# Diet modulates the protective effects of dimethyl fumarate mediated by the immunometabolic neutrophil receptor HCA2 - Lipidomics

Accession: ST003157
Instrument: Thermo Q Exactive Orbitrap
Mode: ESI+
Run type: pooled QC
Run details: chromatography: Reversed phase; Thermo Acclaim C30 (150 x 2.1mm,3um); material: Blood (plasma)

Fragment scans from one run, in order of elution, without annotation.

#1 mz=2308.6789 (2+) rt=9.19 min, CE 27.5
Peak m/z	intensity %
575.505	12
597.487	59
598.491	12
623.503	12
721.480	52
722.485	13
747.495	10
772.587	5
780.554	100
781.557	27
806.568	17
807.571	4
1538.117	8
1539.107	4

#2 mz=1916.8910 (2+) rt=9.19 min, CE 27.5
Peak m/z	intensity %
575.505	16
597.487	71
598.490	17
721.480	58
722.484	16
780.554	100
781.557	27
1538.124	6

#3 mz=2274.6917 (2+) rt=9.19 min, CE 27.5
Peak m/z	intensity %
343.824	5
429.936	4
700.532	7
758.571	100
759.580	21
772.593	9
1087.518	6
1236.497	6
1516.137	18
1517.128	13
2180.418	6
2267.156	6
2362.739	8
2612.166	8

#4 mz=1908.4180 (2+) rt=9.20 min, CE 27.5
Peak m/z	intensity %
299.918	7
302.058	7
308.067	7
478.337	8
502.331	11
575.509	9
597.487	44
598.493	15
721.486	28
722.486	15
758.573	100
759.576	27
772.588	10
780.556	74
781.557	20
782.559	13
784.594	10
1516.120	15
1529.079	8
1542.107	10
1905.862	11
2030.012	10

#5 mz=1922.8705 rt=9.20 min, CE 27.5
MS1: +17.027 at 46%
Peak m/z	intensity %
184.074	100
185.077	6
198.090	6
478.331	4
502.329	9
597.490	5
721.482	5
758.571	4

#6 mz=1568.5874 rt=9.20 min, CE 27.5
Peak m/z	intensity %
184.074	100
784.587	4

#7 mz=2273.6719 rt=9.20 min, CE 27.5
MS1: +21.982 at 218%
Peak m/z	intensity %
184.074	100
305.298	5
539.792	5
758.576	13
954.215	6
1075.351	7
1098.319	6
1528.920	6
1874.919	7
2119.353	6
2153.638	7
2201.496	8

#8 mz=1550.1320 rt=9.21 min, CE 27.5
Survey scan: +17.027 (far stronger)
Peak m/z	intensity %
146.982	8
184.074	100
185.077	9
597.486	10
721.482	5
780.560	5

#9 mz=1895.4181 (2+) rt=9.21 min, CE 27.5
Peak m/z	intensity %
262.606	16
675.632	24
758.571	100
1290.577	23
1601.099	27
2083.382	29
3184.065	23
3337.271	33
3460.032	24

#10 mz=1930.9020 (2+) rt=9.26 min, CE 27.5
Peak m/z	intensity %
465.239	4
575.506	15
597.487	72
598.491	19
601.524	4
623.501	18
624.509	5
721.481	56
722.486	16
747.496	17
780.554	100
781.557	32
782.563	4
806.568	24
807.572	7
1538.118	6

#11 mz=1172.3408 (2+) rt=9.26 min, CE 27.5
Peak m/z	intensity %
198.089	5
465.242	5
575.505	23
576.510	4
597.487	100
598.490	26
601.518	16
623.503	46
624.506	13
721.480	62
722.485	21
747.495	32
748.504	10
780.554	79
781.558	20
806.570	35
807.577	11

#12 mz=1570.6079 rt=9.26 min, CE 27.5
Peak m/z	intensity %
184.074	100
185.077	12

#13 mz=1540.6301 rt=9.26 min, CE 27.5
Peak m/z	intensity %
146.982	7
184.074	100
597.487	6
598.492	5

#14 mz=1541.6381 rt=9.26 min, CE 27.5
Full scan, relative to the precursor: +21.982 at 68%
Peak m/z	intensity %
184.074	100

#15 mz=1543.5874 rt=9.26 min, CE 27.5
Peak m/z	intensity %
184.074	100
185.077	7

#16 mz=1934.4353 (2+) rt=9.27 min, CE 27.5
Peak m/z	intensity %
502.334	20
575.505	17
597.488	92
598.492	42
599.493	17
623.504	57
624.512	20
721.479	81
722.480	44
747.500	39
748.504	13
758.571	83
759.575	28
780.554	100
781.557	70
782.562	28
784.474	10
784.592	74
785.598	23
806.566	77
807.570	37
808.573	16
935.970	9
1155.870	11
1542.105	23
1568.177	13
2356.019	13
2387.000	11

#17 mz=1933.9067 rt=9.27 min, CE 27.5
Peak m/z	intensity %
146.982	13
184.074	100
185.077	4
198.089	5
597.489	15
598.490	8
623.502	8
721.481	9
722.484	6
747.498	6
780.550	10
781.559	6
806.569	7

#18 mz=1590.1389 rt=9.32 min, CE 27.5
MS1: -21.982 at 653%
Peak m/z	intensity %
146.982	46
184.074	50
198.090	7
465.241	5
597.488	9
601.521	22
623.503	100
624.502	8
647.506	5
747.495	42
780.557	4
806.570	40

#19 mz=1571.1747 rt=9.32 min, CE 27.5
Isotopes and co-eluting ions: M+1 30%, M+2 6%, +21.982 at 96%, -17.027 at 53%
Peak m/z	intensity %
184.074	100
185.078	15
186.078	5

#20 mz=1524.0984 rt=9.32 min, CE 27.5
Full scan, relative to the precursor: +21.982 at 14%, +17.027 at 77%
Peak m/z	intensity %
184.074	100

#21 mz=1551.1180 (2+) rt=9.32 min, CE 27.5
Peak m/z	intensity %
222.696	6
287.969	6
314.113	7
438.055	7
465.453	8
499.372	7
566.709	8
575.506	24
597.488	100
598.491	8
623.506	34
666.616	10
721.481	65
722.484	10
747.497	24
780.554	95
781.558	11
784.590	84
785.590	94
806.570	34
927.124	8
2283.592	10
2981.578	9
2993.896	11

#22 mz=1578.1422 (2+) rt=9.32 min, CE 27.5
Peak m/z	intensity %
465.240	7
575.507	8
597.487	36
598.491	13
599.502	7
601.523	20
602.528	7
621.491	5
623.503	100
624.507	39
625.512	5
721.479	27
722.488	9
747.496	66
748.501	32
749.505	6
758.575	4
780.555	38
781.555	20
782.562	5
806.419	5
806.570	95
807.572	43
808.579	9
820.589	6

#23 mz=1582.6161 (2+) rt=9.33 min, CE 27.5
Peak m/z	intensity %
478.333	11
502.331	100
502.400	8
503.336	19
504.346	36
505.348	11
575.510	13
597.490	12
601.524	18
623.507	16
624.507	9
680.248	17
721.482	12
747.497	16
748.506	8
758.575	8
780.551	11
798.614	8
806.574	20
807.571	8
838.506	21
962.515	8
1190.339	34
1190.833	38
1203.350	11
1203.829	16
1582.617	51
2499.852	9

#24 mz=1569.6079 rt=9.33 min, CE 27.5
Peak m/z	intensity %
184.074	100
185.077	7

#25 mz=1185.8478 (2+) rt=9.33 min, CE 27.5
Peak m/z	intensity %
198.089	6
465.237	4
575.506	12
597.487	53
598.487	11
601.521	23
602.521	8
623.502	100
624.506	27
721.481	35
722.484	11
747.495	57
748.500	19
780.554	35
781.554	15
806.570	69
807.569	22

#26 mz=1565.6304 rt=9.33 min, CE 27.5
Peak m/z	intensity %
146.982	100
184.074	99
198.089	13
465.241	9
575.506	18
576.509	11
597.487	63
598.491	43
599.493	4
601.521	15
602.525	13
623.503	66
624.506	50
625.511	6
721.480	33
722.483	19
747.497	30
748.499	23
780.555	27
781.557	24
806.572	23
807.572	22

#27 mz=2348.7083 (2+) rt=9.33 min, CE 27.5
Peak m/z	intensity %
507.976	6
575.505	9
597.487	42
598.491	11
601.523	13
623.502	68
624.501	20
647.507	5
721.480	45
722.483	12
747.496	57
748.495	14
780.552	70
781.554	28
806.569	100
807.573	31
808.579	9
830.575	5
1564.140	8
1565.128	6
1590.143	8
2635.635	5
2734.407	7
4038.355	6

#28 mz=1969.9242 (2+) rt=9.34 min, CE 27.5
Peak m/z	intensity %
502.338	4
575.507	7
597.487	30
598.492	10
601.522	15
602.525	6
621.493	5
623.503	77
624.506	28
647.511	7
721.480	23
722.493	8
747.495	62
748.498	22
780.554	42
781.556	17
806.569	100
807.573	42
808.577	7
1564.138	5
1590.116	5

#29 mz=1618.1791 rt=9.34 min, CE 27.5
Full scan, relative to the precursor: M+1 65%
Peak m/z	intensity %
146.982	7
184.074	100
597.490	6
598.495	4

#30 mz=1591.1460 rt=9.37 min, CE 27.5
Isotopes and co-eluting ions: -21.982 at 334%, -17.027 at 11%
Peak m/z	intensity %
146.982	74
184.074	68
198.089	9
465.238	6
597.490	7
601.523	24
602.523	10
623.503	100
623.606	5
624.506	60
747.497	48
748.500	24
806.571	43
807.573	24

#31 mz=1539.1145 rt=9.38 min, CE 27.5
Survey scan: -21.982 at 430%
Peak m/z	intensity %
146.982	100
184.074	50
198.090	7
465.238	4
575.505	24
576.513	16
597.487	92
598.490	57
721.481	51
722.483	34
780.552	45
781.559	27

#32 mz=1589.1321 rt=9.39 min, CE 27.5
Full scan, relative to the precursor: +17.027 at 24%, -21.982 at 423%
Peak m/z	intensity %
109.362	4
125.920	6
146.982	100
184.073	45
198.090	14
334.837	8
360.414	8
575.504	18
597.487	61
598.490	25
601.526	17
621.489	30
622.492	19
623.504	92
624.510	25
647.504	49
648.510	30
721.487	24
725.886	10
745.478	13
747.497	28
748.501	12
780.562	20
804.547	9
806.581	12

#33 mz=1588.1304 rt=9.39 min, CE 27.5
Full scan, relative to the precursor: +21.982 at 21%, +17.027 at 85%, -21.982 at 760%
Peak m/z	intensity %
146.982	100
176.883	7
184.074	62
198.089	13
216.563	8
223.138	8
312.476	10
440.004	12
575.505	14
597.487	61
601.520	13
621.491	52
623.507	83
647.502	52
721.486	31
745.474	18
747.497	33
771.500	13
780.554	28
804.559	18
806.572	26
1381.310	12

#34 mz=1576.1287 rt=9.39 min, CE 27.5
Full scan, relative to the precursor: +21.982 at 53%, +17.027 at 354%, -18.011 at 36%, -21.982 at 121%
Peak m/z	intensity %
140.501	5
146.982	46
177.691	6
184.074	100
185.077	7
198.089	7
225.912	6
242.744	6
300.831	6
334.283	7
353.459	8
387.899	6
464.495	7
597.486	40
601.532	11
621.491	9
623.501	37
624.503	11
635.509	10
651.733	8
721.483	14
747.496	13
777.466	9
780.557	20
806.573	12
867.890	9

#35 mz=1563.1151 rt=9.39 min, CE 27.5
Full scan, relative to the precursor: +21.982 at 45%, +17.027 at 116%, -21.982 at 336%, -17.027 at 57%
Peak m/z	intensity %
146.982	100
149.715	7
156.707	8
184.074	78
197.007	8
198.090	19
212.894	9
318.429	12
340.663	10
347.549	10
374.442	11
522.853	11
575.506	38
576.514	14
597.490	84
598.488	36
601.513	13
611.901	12
621.484	53
622.494	20
623.505	38
721.483	44
722.488	27
745.490	22
746.485	18
747.498	17
780.556	39
781.557	25

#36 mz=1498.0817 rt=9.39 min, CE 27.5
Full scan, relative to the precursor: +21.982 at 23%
Peak m/z	intensity %
184.074	100
721.480	4
758.572	8
1023.868	4
1342.702	4
1446.745	4
1495.848	4

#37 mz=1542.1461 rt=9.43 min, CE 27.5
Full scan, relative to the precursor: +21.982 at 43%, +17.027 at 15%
Peak m/z	intensity %
184.074	100

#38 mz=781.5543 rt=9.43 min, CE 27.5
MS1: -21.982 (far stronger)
Peak m/z	intensity %
86.097	28
146.982	100
147.986	5
184.074	30
576.508	20
597.488	7
598.491	46
722.486	8

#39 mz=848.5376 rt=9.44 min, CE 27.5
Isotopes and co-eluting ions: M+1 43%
Peak m/z	intensity %
86.097	42
91.950	13
146.982	100
184.074	55
185.078	13
203.008	4
283.114	4
575.506	25
585.905	4
597.488	85
721.482	40
780.558	22

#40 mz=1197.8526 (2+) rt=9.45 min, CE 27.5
Peak m/z	intensity %
240.319	12
249.487	12
317.542	14
575.509	19
597.489	49
598.497	42
602.639	18
623.505	100
624.505	27
647.504	60
648.506	29
721.482	41
722.488	21
747.496	36
771.500	29
780.558	42
781.560	25
806.569	54
807.584	32
830.570	31
1149.490	24
2162.881	28

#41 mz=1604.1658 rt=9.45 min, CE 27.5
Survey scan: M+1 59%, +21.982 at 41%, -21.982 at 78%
Peak m/z	intensity %
146.982	20
184.074	100
198.090	4
423.055	4
597.491	6
597.597	4
598.499	6
623.508	7
625.525	5
647.501	5
648.507	7
780.572	5

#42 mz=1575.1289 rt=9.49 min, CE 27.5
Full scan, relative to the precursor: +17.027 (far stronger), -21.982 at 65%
Peak m/z	intensity %
146.982	17
184.074	100
185.078	6
198.090	6
592.534	7
597.492	4
623.508	8
647.510	9
775.603	5

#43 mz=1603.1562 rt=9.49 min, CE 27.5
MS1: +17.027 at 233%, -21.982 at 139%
Peak m/z	intensity %
146.982	14
184.074	100
185.077	7
315.884	4
430.267	5
575.506	26
623.504	8
647.503	13
648.506	8
703.795	5
771.491	6
1433.380	6

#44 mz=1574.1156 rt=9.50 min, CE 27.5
Peak m/z	intensity %
146.982	15
184.074	100
185.077	4
198.089	5
570.554	5
592.533	9
593.535	5
597.493	5
623.509	5
647.507	10
716.525	5
721.480	5
747.496	4
771.497	4
775.605	5
830.572	4

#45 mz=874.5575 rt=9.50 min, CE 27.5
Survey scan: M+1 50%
Peak m/z	intensity %
86.097	22
91.950	77
121.943	19
146.982	100
623.501	85
642.123	21
707.440	23
747.496	36
806.576	32

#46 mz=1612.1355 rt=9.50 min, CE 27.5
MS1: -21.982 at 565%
Peak m/z	intensity %
131.158	8
139.234	8
146.982	50
179.015	11
184.074	100
198.089	16
211.217	11
260.590	11
265.831	13
415.078	16
419.490	17
592.537	25
623.502	18
625.529	20
647.504	73
648.505	20
771.497	28
805.788	17

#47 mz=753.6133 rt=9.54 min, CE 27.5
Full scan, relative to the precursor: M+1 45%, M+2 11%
Peak m/z	intensity %
184.074	100

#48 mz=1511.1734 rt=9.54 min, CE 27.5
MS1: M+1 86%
Peak m/z	intensity %
184.074	100

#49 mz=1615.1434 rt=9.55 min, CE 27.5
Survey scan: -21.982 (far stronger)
Peak m/z	intensity %
146.982	7
184.074	100
623.505	5
647.508	10
648.501	5
807.575	5

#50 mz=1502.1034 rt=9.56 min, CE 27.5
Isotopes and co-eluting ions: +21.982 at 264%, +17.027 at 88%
Peak m/z	intensity %
184.074	100
185.078	12

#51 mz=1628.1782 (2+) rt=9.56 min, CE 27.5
Peak m/z	intensity %
265.919	42
306.647	45
345.402	40
366.726	47
808.593	56
819.613	100
1276.939	56
